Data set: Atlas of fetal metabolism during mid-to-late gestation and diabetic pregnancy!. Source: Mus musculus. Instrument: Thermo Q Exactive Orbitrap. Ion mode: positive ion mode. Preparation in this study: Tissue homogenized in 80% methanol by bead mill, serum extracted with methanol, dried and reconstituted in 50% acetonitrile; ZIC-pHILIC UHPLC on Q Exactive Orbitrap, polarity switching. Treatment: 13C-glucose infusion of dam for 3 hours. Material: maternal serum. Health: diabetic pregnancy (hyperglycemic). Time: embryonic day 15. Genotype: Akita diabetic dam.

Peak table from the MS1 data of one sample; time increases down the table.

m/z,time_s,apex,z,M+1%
258.080,251,1.5e5,-,-
166.114,251,8.8e4,-,-
166.101,251,7.3e4,-,-
269.073,251,4.9e4,-,-
445.221,251,4.8e4,-,-
400.175,251,4.7e4,-,-
137.063,251,4.5e4,-,-
344.105,251,4.4e4,-,-
137.123,251,4.2e4,-,-
173.066,251,4.2e4,-,-
222.169,251,3.7e4,-,-
382.198,251,3.6e4,-,-
101.071,251,3.3e4,-,-
158.171,251,3.0e4,-,-
266.139,251,2.8e4,-,-
183.041,251,2.3e4,-,-
184.117,251,2.2e4,-,-
329.083,251,2.2e4,-,-
480.160,251,1.9e4,-,-
119.070,254,4.2e5,1,7
298.165,254,2.5e5,1,11
281.139,254,2.2e5,-,-
252.124,254,2.1e5,1,20
159.062,254,1.5e5,-,-
132.115,254,9.3e4,-,-
252.053,254,7.6e4,-,-
402.191,254,6.7e4,-,-
251.127,254,5.7e4,-,-
297.170,254,5.4e4,-,-
280.143,254,5.2e4,-,-
384.201,254,5.2e4,-,-
212.074,254,3.0e4,-,-
401.194,254,2.5e4,-,-
254.139,257,3.1e5,1,11
262.164,257,1.8e5,-,-
101.060,257,1.1e5,-,-
212.127,257,9.6e4,-,-
144.095,257,7.6e4,-,-
253.143,257,7.2e4,-,-
178.085,257,6.7e4,-,-
137.097,257,5.3e4,-,-
255.133,257,4.5e4,-,-
83.049,257,3.7e4,-,-
268.174,261,4.1e5,-,-
132.061,261,3.8e5,-,-
302.123,261,3.6e5,1,14
412.233,261,1.9e5,1,18
144.055,261,1.7e5,-,-
368.207,261,1.3e5,-,-
144.095,261,1.2e5,-,-
88.054,261,9.2e4,-,-
212.014,261,9.1e4,-,-
237.113,261,8.3e4,-,-
88.067,261,7.4e4,-,-
129.102,261,6.3e4,-,-
137.038,261,6.2e4,-,-
208.098,261,6.2e4,-,-
194.047,261,6.1e4,-,-
360.067,261,5.0e4,-,-
210.113,261,4.9e4,-,-
164.037,261,4.7e4,-,-
411.236,261,4.6e4,-,-
293.169,261,4.0e4,-,-
330.058,261,3.8e4,-,-
250.104,261,3.8e4,-,-
367.211,261,3.3e4,-,-
263.035,261,3.1e4,-,-
271.139,261,3.0e4,-,-
168.068,261,2.6e4,-,-
269.123,261,2.1e4,-,-
144.083,264,2.1e5,-,-
132.112,264,1.4e5,-,-
144.122,264,1.2e5,-,-
132.089,264,1.1e5,-,-
240.108,264,1.1e5,-,-
145.099,264,7.8e4,-,-
372.147,264,7.5e4,-,-
148.096,264,7.3e4,-,-
144.113,264,5.6e4,-,-
210.078,264,5.6e4,-,-
366.191,264,5.5e4,-,-
219.169,264,5.1e4,-,-
297.179,264,5.0e4,-,-
144.089,264,4.4e4,-,-
138.042,264,3.9e4,-,-
312.146,264,3.9e4,-,-
84.080,264,3.6e4,-,-
88.098,264,3.6e4,-,-
148.060,264,3.5e4,-,-
350.143,264,3.5e4,-,-
438.195,264,3.0e4,-,-
212.111,264,2.9e4,-,-
203.081,264,2.6e4,-,-
302.206,264,2.1e4,-,-
299.125,264,1.7e4,-,-
343.188,267,4.2e5,1,14
132.096,267,4.0e5,-,-
132.106,267,2.9e5,-,-
370.232,267,2.5e5,1,20
197.112,267,2.3e5,-,-
133.099,267,2.2e5,-,-
132.081,267,2.1e5,-,-
132.094,267,1.8e5,-,-
132.108,267,1.4e5,-,-
87.100,267,1.2e5,-,-
132.093,267,1.1e5,-,-
204.083,267,9.4e4,-,-
204.141,267,8.9e4,-,-
118.050,267,8.6e4,-,-
85.028,267,8.4e4,-,-
618.388,267,6.5e4,-,-
140.070,267,5.3e4,-,-
137.026,267,3.5e4,-,-
86.105,267,3.0e4,-,-
159.027,270,1.8e5,-,-
200.175,270,1.4e5,-,-
413.372,270,1.3e5,1,30
232.128,270,1.3e5,-,-
341.155,270,1.1e5,-,-
364.134,270,8.9e4,-,-
217.067,270,8.9e4,-,-
121.107,270,7.2e4,-,-
176.065,270,7.1e4,-,-
439.183,270,6.7e4,-,-
263.195,270,6.5e4,-,-
204.102,270,5.9e4,-,-
345.129,270,4.6e4,-,-
136.075,270,3.8e4,-,-
325.142,270,3.4e4,-,-
307.150,270,2.9e4,-,-
86.118,270,2.8e4,-,-
132.097,273,4.4e5,-,-
204.114,273,4.0e5,-,-
204.200,273,3.9e5,-,-
221.091,273,3.0e5,1,12
231.073,273,2.3e5,1,11
117.138,273,1.8e5,-,-
250.050,273,1.6e5,-,-
455.186,273,1.6e5,-,-
204.161,273,1.5e5,-,-
168.076,273,1.4e5,-,-
204.109,273,1.3e5,-,-
144.057,273,1.3e5,-,-
132.080,273,1.2e5,-,-
192.065,273,1.1e5,-,-
204.081,273,9.6e4,-,-
267.133,273,8.2e4,-,-
175.001,273,8.0e4,-,-
204.138,273,6.7e4,-,-
768.395,273,6.1e4,-,-
204.196,273,6.0e4,-,-
420.177,273,5.4e4,-,-
144.125,273,5.0e4,-,-
247.047,273,3.9e4,-,-
243.073,273,3.6e4,-,-
444.236,273,2.4e4,-,-
162.054,273,2.1e4,-,-
115.123,273,2.1e4,-,-
205.120,276,1.7e5,-,-
85.028,276,1.4e5,-,-
121.037,276,1.4e5,-,-
121.057,276,1.2e5,-,-
145.049,276,7.5e4,-,-
445.162,276,4.8e4,-,-
161.091,276,3.6e4,-,-
250.079,276,3.2e4,-,-
204.130,279,2.9e5,-,-
122.069,279,2.0e5,-,-
102.066,279,1.9e5,-,-
261.120,279,5.9e4,-,-
350.190,279,2.9e4,-,-
204.094,283,2.6e5,-,-
121.059,283,7.8e4,-,-
121.076,283,7.4e4,-,-
345.175,283,6.6e4,-,-
321.200,283,6.1e4,-,-
241.078,283,5.2e4,-,-
176.139,283,4.9e4,-,-
231.144,283,4.6e4,-,-
152.070,283,4.0e4,-,-
205.204,283,3.9e4,-,-
120.077,283,3.1e4,-,-
106.086,283,2.3e4,-,-
434.333,283,2.1e4,-,-
204.157,286,2.5e5,-,-
204.042,286,2.3e5,1,12
201.195,286,1.6e5,-,-
312.110,286,1.4e5,1,29
118.067,286,1.3e5,-,-
121.107,286,1.3e5,-,-
747.268,286,9.4e4,1,53
334.091,286,8.3e4,-,-
121.035,286,7.1e4,-,-
413.139,286,4.5e4,-,-
222.107,286,4.3e4,-,-
190.082,286,3.6e4,-,-
444.268,286,3.5e4,-,-
107.967,286,3.3e4,-,-
121.079,286,3.1e4,-,-
100.111,286,2.6e4,-,-
